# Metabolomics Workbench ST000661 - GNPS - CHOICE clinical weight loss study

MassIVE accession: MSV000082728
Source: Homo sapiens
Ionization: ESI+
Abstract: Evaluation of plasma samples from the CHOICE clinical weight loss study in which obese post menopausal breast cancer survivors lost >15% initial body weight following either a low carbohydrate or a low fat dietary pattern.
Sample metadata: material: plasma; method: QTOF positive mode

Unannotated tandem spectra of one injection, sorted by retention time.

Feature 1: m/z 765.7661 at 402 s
MAJOR: m/z 580.5365
MODERATE: m/z 184.0728; 579.5320
MINOR: m/z 185.0754; 186.0793; 327.2941; 340.2833; 624.5063; 706.4833

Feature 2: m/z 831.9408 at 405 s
MAJOR: m/z 184.0729; 810.6047; 811.6100
MODERATE: m/z 185.0754; 508.3654; 526.3232; 648.5852; 648.6273; 772.5740; 829.0273

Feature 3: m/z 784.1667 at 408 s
MAJOR: m/z 184.0735
MINOR: m/z 125.0000; 185.0727; 582.5621; 627.5278; 765.6389

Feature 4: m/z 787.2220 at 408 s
MAJOR: m/z 184.0736
MODERATE: m/z 125.0003
MINOR: m/z 86.0986; 185.0750; 524.3706; 784.1069

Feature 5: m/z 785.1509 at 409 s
MAJOR: m/z 184.0732
MODERATE: m/z 185.0793
MINOR: m/z 124.9987; 577.5170

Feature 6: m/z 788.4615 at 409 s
MAJOR: m/z 184.0733
MODERATE: m/z 185.0761; 186.0771
MINOR: m/z 86.0984; 125.0001; 786.1071

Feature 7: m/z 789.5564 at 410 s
MAJOR: m/z 184.0731; 185.0760; 186.0776
MINOR: m/z 125.0005; 187.0798; 787.1066

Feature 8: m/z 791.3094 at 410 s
MAJOR: m/z 184.0739; 185.0753; 186.0795
MODERATE: m/z 125.0075; 187.0830

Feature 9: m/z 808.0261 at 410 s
MAJOR: m/z 184.0736; 185.0774; 786.5938; 787.6003
MODERATE: m/z 124.9988; 185.0718; 749.5115; 786.6321

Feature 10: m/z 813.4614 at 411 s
MAJOR: m/z 184.0734; 185.0761
MODERATE: m/z 186.0788
MINOR: m/z 125.0021; 502.3358; 628.5540

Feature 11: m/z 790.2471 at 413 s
MAJOR: m/z 184.0736; 185.0768; 186.0779
MODERATE: m/z 786.5993
MINOR: m/z 125.0005; 787.1174; 787.6033; 788.6124

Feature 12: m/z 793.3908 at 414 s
MAJOR: m/z 652.5357
MODERATE: m/z 651.5338
MINOR: m/z 184.0734; 478.3269; 650.4752

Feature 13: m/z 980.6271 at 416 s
MAJOR: m/z 786.6006
MODERATE: m/z 184.0732; 980.6335

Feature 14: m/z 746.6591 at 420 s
MAJOR: m/z 184.0739; 605.5412
MODERATE: m/z 604.5377
MINOR: m/z 125.0005; 603.5336; 744.2416

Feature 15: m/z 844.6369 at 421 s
MAJOR: m/z 184.0734; 786.6035
MODERATE: m/z 785.5370
MINOR: m/z 528.3551; 529.3409; 534.3765

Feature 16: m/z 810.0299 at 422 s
MAJOR: m/z 184.0733
MODERATE: m/z 125.0033; 791.6364
MINOR: m/z 185.0797; 750.5102

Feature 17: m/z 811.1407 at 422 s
MAJOR: m/z 184.0738
MINOR: m/z 86.0953; 125.0005; 526.3253; 808.5749; 809.5780

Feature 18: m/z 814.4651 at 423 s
MAJOR: m/z 184.0738
MODERATE: m/z 185.0764; 186.0782
MINOR: m/z 125.0003; 811.0381; 812.0399; 812.6116

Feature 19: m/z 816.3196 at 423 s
MAJOR: m/z 184.0723; 185.0770; 186.0781; 813.6208
MODERATE: m/z 124.9978; 801.6185

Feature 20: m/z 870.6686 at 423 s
MAJOR: m/z 812.6143
MODERATE: m/z 184.0734; 870.6671
MINOR: m/z 652.5388; 835.6175

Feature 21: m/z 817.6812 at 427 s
MAJOR: m/z 184.0730; 758.5150; 817.6729
MODERATE: m/z 124.9998; 759.6395; 762.6057; 815.1008
MINOR: m/z 186.0777; 465.3409; 762.6359

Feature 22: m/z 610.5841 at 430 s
MAJOR: m/z 59.0621; 313.2675; 338.2774; 339.2726; 575.4693; 575.4893; 575.5073; 593.5174
MODERATE: m/z 311.2549; 312.2629

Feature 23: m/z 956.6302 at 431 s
MAJOR: m/z 762.6032; 956.6333
MODERATE: m/z 184.0744
MINOR: m/z 184.0908

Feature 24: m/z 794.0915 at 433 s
MAJOR: m/z 184.0743; 788.6188
MODERATE: m/z 125.0010; 166.0657; 186.0779; 504.3401; 506.3656; 605.5474; 653.5545; 794.0926

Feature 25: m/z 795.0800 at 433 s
MAJOR: m/z 184.0729; 653.5472
MODERATE: m/z 605.5477
MINOR: m/z 86.0965; 186.0802; 492.3681; 654.5612; 735.5188; 735.5475; 735.5647

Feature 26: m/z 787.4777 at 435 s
MAJOR: m/z 184.0737; 185.0764
MODERATE: m/z 186.0780
MINOR: m/z 86.0989; 125.0005; 769.6507; 785.1575

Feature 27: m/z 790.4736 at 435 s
MAJOR: m/z 184.0739; 185.0770
MODERATE: m/z 186.0781
MINOR: m/z 86.0987; 125.0006

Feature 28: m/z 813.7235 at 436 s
MAJOR: m/z 184.0740; 185.0770
MODERATE: m/z 186.0782
MINOR: m/z 86.0983; 125.0006; 795.6653; 811.0952

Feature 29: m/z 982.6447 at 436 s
MAJOR: m/z 788.6145
MODERATE: m/z 184.0727; 982.6404
MINOR: m/z 786.1039

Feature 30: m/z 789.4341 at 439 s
MAJOR: m/z 184.0735
MODERATE: m/z 185.0768; 787.1225
MINOR: m/z 125.0002
